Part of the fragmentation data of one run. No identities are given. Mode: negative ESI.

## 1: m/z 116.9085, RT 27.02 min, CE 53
ProductMz	Abund
58.0408	188
68.0186	204
71.0504	264
99.9269	999

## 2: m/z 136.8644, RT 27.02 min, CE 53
ProductMz	Abund
60.4057	315
62.5411	302
68.7212	314
81.8840	359
93.0354	972
136.8640	999

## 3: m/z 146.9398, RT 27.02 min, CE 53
ProductMz	Abund
61.9883	999
87.9258	46
89.0252	60
92.0060	39
121.0904	40

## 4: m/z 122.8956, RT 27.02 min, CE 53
ProductMz	Abund
63.5138	873
73.6144	833
80.6929	988
83.9727	904
84.1555	956
100.9368	903
111.9682	908
116.3499	999

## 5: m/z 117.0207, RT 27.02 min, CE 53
ProductMz	Abund
63.9902	245
91.9758	300
99.9268	999

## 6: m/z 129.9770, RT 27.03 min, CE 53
ProductMz	Abund
52.3017	870
57.9124	783
58.1556	808
61.3813	855
61.5070	877
71.7181	885
72.3059	999
87.6567	868
93.8659	995
113.9191	943

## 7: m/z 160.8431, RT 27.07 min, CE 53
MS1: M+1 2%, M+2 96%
ProductMz	Abund
55.2815	31
56.3451	27
59.7228	28
160.8434	999

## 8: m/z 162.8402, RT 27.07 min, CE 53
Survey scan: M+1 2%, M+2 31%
ProductMz	Abund
70.5200	33
90.3762	36
102.9499	33
159.1543	34
162.8403	999

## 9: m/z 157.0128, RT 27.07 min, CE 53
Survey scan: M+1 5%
ProductMz	Abund
58.2538	251
89.0251	999
91.9742	274
105.3304	268
127.2017	290
128.4366	278

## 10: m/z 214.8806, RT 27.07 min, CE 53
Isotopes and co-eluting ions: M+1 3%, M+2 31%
ProductMz	Abund
60.9684	153
61.9883	443
74.0334	166
107.0733	159
122.8955	999
174.1838	207
186.8984	277

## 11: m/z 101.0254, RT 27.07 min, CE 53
ProductMz	Abund
58.5135	987
65.7645	999

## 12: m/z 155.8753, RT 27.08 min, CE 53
ProductMz	Abund
57.9756	999
107.2890	200
131.4454	232

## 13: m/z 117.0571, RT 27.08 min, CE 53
ProductMz	Abund
55.4063	188
56.1240	186
59.1948	182
61.1571	220
73.5896	259
98.1420	207
99.9268	999

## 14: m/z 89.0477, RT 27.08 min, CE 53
ProductMz	Abund
71.0139	999
87.0092	612

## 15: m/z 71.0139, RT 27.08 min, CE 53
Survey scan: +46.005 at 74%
ProductMz	Abund
58.7273	639
71.0138	999

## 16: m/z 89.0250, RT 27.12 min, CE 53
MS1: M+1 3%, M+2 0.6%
ProductMz	Abund
71.0140	29
87.0093	20
89.0251	999

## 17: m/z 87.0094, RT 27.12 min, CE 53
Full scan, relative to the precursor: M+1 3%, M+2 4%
ProductMz	Abund
50.7239	400
59.6748	434
75.7357	369
82.5130	419
87.0093	999

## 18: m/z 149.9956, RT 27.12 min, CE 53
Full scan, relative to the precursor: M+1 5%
ProductMz	Abund
87.0573	682
96.9874	699
137.1781	638
149.9960	999

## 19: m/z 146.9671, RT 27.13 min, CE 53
ProductMz	Abund
52.5317	38
61.9883	999
63.2808	40
69.0122	42
71.7028	40
75.3112	42
79.1784	42
91.4767	55
103.5585	63
123.3683	45
126.6138	49

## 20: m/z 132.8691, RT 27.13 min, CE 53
ProductMz	Abund
60.6966	99
68.1892	105
71.2871	106
71.6375	119
75.7072	106
77.6187	109
96.3607	122
113.0616	116
121.7352	118
132.8692	999

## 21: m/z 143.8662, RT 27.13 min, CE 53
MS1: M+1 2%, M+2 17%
ProductMz	Abund
50.3404	606
54.2979	628
54.3404	603
55.1713	687
59.5924	750
116.0376	855
125.6757	747
143.8666	999

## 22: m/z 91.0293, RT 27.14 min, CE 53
ProductMz	Abund
51.4068	495
52.6217	519
79.6125	542
83.1412	601
85.4938	574
85.6568	651
91.0297	999

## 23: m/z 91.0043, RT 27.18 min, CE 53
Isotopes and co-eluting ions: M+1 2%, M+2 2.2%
ProductMz	Abund
57.7818	999
58.7840	874
64.7481	867

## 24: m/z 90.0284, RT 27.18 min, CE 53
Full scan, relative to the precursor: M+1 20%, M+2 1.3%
ProductMz	Abund
52.7953	68
63.2856	59
63.3060	61
68.6755	82
83.2212	65
90.0284	999

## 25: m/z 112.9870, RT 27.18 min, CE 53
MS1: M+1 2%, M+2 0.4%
ProductMz	Abund
68.9957	999
75.0242	163
86.8625	171

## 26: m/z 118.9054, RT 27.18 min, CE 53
ProductMz	Abund
54.9887	696
56.0735	665
71.9135	763
73.0962	999

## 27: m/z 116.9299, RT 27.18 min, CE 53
ProductMz	Abund
67.0856	202
86.0255	188
99.9268	999
116.9299	788

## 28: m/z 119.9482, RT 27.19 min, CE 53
ProductMz	Abund
55.0196	157
55.8613	145
61.9883	999
91.9758	212
100.2426	172

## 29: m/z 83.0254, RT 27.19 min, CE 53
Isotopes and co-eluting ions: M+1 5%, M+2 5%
ProductMz	Abund
61.2166	296
71.3072	296
83.0256	999

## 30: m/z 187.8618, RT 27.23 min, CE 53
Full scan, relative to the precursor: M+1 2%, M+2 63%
ProductMz	Abund
61.9883	819
91.9756	81
141.8694	999
159.8798	705
187.8618	163

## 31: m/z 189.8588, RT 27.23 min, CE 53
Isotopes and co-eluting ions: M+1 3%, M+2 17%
ProductMz	Abund
54.9736	49
61.9883	798
64.0396	60
143.8663	999
161.8769	580
189.8586	131

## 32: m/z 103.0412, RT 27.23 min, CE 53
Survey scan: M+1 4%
ProductMz	Abund
59.0136	721
70.5342	655
71.3660	605
99.3452	531
103.0409	999

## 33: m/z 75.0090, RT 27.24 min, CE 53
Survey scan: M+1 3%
ProductMz	Abund
52.3740	131
65.5286	137
75.0091	999

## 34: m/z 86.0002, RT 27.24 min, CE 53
ProductMz	Abund
64.0993	199
66.4821	194
75.7438	195
75.9857	215
86.0001	999

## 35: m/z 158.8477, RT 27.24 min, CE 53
ProductMz	Abund
51.3609	327
53.2582	294
65.1060	393
66.8247	317
72.4912	333
94.7053	454
98.5842	362
100.7548	396
121.4911	336
132.2022	390
158.8484	999

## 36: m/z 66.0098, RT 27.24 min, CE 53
ProductMz	Abund
66.0097	999

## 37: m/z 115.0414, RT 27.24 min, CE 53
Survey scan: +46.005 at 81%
ProductMz	Abund
62.7592	853
78.8172	999
100.0534	987

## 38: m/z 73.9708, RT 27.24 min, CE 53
ProductMz	Abund
51.0252	999
51.8667	941

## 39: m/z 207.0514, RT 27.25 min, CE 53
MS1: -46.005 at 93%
ProductMz	Abund
59.7402	770
66.5508	794
74.5607	772
81.3007	779
83.7338	862
126.5797	999

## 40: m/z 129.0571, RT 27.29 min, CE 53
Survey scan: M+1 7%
ProductMz	Abund
52.1571	584
55.7357	516
56.4846	599
60.6393	539
84.9438	999
91.9744	898

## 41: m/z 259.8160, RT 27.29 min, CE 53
ProductMz	Abund
56.6246	506
81.0871	619
89.7034	797
128.4311	625
151.8594	748
171.5470	810
209.4467	624
221.8448	999

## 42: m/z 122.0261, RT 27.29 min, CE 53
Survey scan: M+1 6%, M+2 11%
ProductMz	Abund
61.9884	999
94.0304	647
101.0151	458
122.0258	556

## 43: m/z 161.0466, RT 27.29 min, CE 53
ProductMz	Abund
63.8140	786
82.5997	852
115.1628	999
116.6448	797
121.8143	757
134.0438	926
150.9050	972

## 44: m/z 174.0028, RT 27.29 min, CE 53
ProductMz	Abund
61.9882	999
66.7564	210
88.6946	209
95.1039	211
169.2387	220

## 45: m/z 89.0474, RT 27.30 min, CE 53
ProductMz	Abund
71.0138	999
72.9932	163
87.0095	680

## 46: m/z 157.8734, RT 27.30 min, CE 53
ProductMz	Abund
57.9755	999
88.5986	238
95.3268	247
157.8725	270

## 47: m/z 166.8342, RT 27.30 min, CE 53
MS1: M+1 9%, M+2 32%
ProductMz	Abund
50.0143	753
139.9339	940
148.0654	923
164.1933	999

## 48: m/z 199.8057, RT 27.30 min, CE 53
ProductMz	Abund
73.0235	435
89.1004	447
91.9742	525
162.8406	999

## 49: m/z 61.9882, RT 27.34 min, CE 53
ProductMz	Abund
61.9883	999

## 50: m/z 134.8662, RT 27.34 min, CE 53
ProductMz	Abund
51.4488	215
66.7103	265
122.2733	275
134.8665	999

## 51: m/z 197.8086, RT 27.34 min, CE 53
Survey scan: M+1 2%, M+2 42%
ProductMz	Abund
62.6854	335
65.8485	401
72.8403	367
87.6786	355
98.9519	369
133.4182	398
145.7348	453
152.7932	330
156.7927	359
162.8403	999
197.8096	649

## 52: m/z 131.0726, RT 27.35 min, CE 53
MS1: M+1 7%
ProductMz	Abund
70.9991	939
85.0664	999
110.8483	927
113.1217	945
122.1592	999

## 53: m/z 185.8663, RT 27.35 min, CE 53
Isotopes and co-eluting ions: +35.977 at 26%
ProductMz	Abund
54.7274	607
63.4198	472
67.4214	496
76.7044	579
78.7608	532
99.2576	566
110.5147	536
139.8736	999
148.6328	582

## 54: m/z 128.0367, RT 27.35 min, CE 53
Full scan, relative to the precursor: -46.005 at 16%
ProductMz	Abund
54.2035	802
57.0882	775
58.5603	834
123.5962	999

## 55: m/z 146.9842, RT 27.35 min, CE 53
ProductMz	Abund
61.9883	999
66.9679	40
72.0709	48
109.9158	49
112.9295	46

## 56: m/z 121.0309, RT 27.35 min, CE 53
ProductMz	Abund
65.5651	421
82.4937	442
101.3782	424
111.5755	449
121.0309	999

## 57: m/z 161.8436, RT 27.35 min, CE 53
ProductMz	Abund
104.1163	537
116.0852	477
143.8665	999
149.0596	467

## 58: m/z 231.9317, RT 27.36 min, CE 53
ProductMz	Abund
51.9921	656
91.9758	999
167.1265	891
184.1836	824

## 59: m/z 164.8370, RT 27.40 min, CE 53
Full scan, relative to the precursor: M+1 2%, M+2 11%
ProductMz	Abund
61.5890	87
66.7827	82
82.9153	90
92.2214	102
104.2166	105
129.1225	99
164.8369	999

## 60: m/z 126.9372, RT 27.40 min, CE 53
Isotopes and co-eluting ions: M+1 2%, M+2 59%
ProductMz	Abund
82.9463	999
110.9093	661

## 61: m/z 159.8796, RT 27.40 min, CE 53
ProductMz	Abund
58.0106	249
70.9074	213
141.8692	999
159.8804	734

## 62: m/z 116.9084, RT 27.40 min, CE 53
ProductMz	Abund
97.8183	252
99.9268	999

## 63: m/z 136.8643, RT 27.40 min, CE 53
ProductMz	Abund
69.0470	337
93.0350	909
109.1013	464
136.8637	999

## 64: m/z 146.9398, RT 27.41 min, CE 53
ProductMz	Abund
61.9883	999
84.9284	36
89.0249	60
100.9358	50

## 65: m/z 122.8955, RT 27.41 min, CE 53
ProductMz	Abund
51.2620	772
54.2767	853
54.8876	940
79.7343	912
119.3306	999

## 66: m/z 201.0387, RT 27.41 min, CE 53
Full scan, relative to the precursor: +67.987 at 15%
ProductMz	Abund
89.0250	999
93.1020	403
126.0602	364
127.9551	360
142.9393	467

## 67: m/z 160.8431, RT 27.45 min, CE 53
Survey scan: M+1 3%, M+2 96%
ProductMz	Abund
81.0006	31
81.9278	35
101.0932	34
128.9510	36
160.8433	999

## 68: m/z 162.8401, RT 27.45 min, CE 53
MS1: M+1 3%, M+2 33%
ProductMz	Abund
53.7388	31
56.7190	35
66.7293	33
66.8117	35
74.2499	32
85.0809	38
110.2830	34
113.6624	34
162.8404	999

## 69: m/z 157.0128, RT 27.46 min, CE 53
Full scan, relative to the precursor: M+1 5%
ProductMz	Abund
50.2308	350
51.3796	345
57.6196	416
58.1976	372
58.6534	348
60.0309	423
63.0369	375
89.0249	999
128.6744	436
150.5638	429

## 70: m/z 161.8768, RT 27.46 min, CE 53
ProductMz	Abund
55.9457	338
101.1212	329
143.8662	999
161.8768	700

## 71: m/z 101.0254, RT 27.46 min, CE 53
ProductMz	Abund
51.9689	829
52.7604	934
61.3715	954
82.1913	999

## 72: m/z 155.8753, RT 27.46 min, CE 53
ProductMz	Abund
52.7034	152
54.6057	232
57.9757	999
65.2382	155
67.4057	157
75.0291	198
83.2998	171
108.6457	208
138.6823	171

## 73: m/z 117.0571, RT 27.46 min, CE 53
ProductMz	Abund
81.9814	406
99.9270	999
101.9518	365

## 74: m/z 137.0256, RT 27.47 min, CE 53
ProductMz	Abund
53.1917	418
55.4429	460
58.3553	401
67.5961	547
83.4296	420
93.0351	999
99.2604	450
123.3809	546

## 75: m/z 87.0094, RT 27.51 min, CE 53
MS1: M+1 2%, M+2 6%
ProductMz	Abund
56.5950	629
56.9717	669
60.7384	636
87.0093	999

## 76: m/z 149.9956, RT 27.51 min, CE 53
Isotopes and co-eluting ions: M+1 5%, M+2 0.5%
ProductMz	Abund
62.8457	614
64.8312	632
65.6504	677
70.6233	718
75.9425	693
84.8100	877
89.7824	814
91.9726	999
106.0057	850
117.7814	861
121.4973	797

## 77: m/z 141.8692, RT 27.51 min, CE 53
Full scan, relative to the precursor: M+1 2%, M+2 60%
ProductMz	Abund
59.6146	426
67.2836	401
87.2980	446
100.7687	437
136.6700	451
140.3264	442
141.8690	999

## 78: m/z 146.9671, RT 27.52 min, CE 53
ProductMz	Abund
61.9883	999
74.5291	51
84.2363	50
89.0254	136

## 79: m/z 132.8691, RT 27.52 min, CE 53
ProductMz	Abund
57.0878	194
58.9329	233
74.9315	219
132.8693	999

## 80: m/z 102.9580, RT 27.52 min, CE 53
ProductMz	Abund
57.0345	694
59.0137	999
89.2530	629
90.3220	543
92.4562	574

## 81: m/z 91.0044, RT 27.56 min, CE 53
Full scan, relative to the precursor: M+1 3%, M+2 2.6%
ProductMz	Abund
55.0344	965
58.8606	791
69.3714	935
82.6170	999
85.1897	944
87.2109	904

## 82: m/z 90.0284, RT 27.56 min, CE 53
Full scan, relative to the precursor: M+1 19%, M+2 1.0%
ProductMz	Abund
52.9477	70
67.0844	72
90.0284	999

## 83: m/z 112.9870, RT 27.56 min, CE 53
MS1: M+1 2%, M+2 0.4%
ProductMz	Abund
59.4097	159
68.9957	999
80.9461	182
83.5946	173
93.6119	189
106.2927	181

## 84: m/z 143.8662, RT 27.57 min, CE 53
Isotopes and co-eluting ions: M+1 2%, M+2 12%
ProductMz	Abund
53.3526	601
69.2486	681
71.8967	756
123.9018	999
125.1975	832

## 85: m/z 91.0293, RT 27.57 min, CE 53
ProductMz	Abund
58.6763	741
60.8907	884
80.9585	790
91.0292	999

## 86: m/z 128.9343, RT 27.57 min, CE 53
ProductMz	Abund
55.7652	427
56.5510	520
62.7877	530
63.2454	498
63.7599	438
84.9438	999

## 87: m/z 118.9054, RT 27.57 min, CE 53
ProductMz	Abund
51.8323	825
56.9906	887
64.6382	999

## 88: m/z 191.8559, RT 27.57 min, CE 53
ProductMz	Abund
61.9881	999
70.9941	427
145.8634	932
163.8746	968

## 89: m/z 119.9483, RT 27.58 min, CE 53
ProductMz	Abund
52.9667	109
61.9883	999
76.8364	125
78.9191	101
80.1553	128
84.6105	114

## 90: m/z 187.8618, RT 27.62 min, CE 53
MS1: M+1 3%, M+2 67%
ProductMz	Abund
61.9882	999
87.9385	41
91.9761	49
126.9159	46
141.8692	679
159.8799	450
187.8621	43

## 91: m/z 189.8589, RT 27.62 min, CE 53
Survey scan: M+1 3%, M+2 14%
ProductMz	Abund
61.9882	999
97.1124	97
109.1177	93
143.8665	968
161.8768	708
189.8577	195

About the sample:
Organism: Rattus norvegicus
MS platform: Thermo Q Exactive Orbitrap
Run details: health: chronic social isolation (depression model); time: 3 weeks treatment; treatment: vehicle (saline); material: serum; group: Chronic social isolation; chromatography: HILIC; SeQuant ZIC-HILIC (150 x 2.1mm,5um)
Study: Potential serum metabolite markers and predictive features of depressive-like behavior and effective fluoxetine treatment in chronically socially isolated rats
